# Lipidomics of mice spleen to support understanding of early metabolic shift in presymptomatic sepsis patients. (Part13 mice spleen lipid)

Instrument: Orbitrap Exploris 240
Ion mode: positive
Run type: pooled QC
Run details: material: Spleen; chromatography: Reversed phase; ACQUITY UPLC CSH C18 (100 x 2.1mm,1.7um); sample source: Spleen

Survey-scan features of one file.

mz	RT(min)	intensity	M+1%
853.357	6.16	9.3e6	-
850.252	6.18	4.0e9	81
815.214	6.18	3.7e7	74
851.145	6.18	2.2e7	75
892.300	6.18	2.2e7	78
359.029	6.18	1.4e7	29
445.120	6.18	1.1e7	32
285.009	6.18	8.2e6	-
906.314	6.19	5.8e7	83
871.180	6.19	1.8e7	78
910.311	6.19	1.3e7	-
857.202	6.19	1.1e7	53
851.166	6.20	1.9e7	73
851.113	6.20	7.7e6	-
268.978	6.21	9.2e6	-
877.262	6.21	7.8e6	-
895.300	6.21	7.6e6	43
909.312	6.22	2.4e7	-
564.251	6.26	1.2e7	45
626.216	6.29	5.5e7	58
730.245	6.33	1.9e7	56
702.214	6.34	2.2e8	66
685.187	6.34	5.7e7	67
595.137	6.34	5.0e7	53
744.260	6.34	7.7e6	72
836.199	6.36	3.9e7	79
912.197	6.36	1.2e7	88
819.172	6.36	7.6e6	-
782.569	6.37	4.1e7	48
754.562	6.38	1.1e7	53
698.499	6.38	1.0e7	49
760.201	6.49	1.0e7	66
626.216	6.50	4.2e7	56
708.170	6.53	9.2e6	-
595.137	6.57	1.5e8	55
744.260	6.57	1.6e7	63
651.145	6.57	1.4e7	55
702.214	6.58	7.4e8	67
667.177	6.58	7.1e7	62
685.187	6.58	3.7e7	67
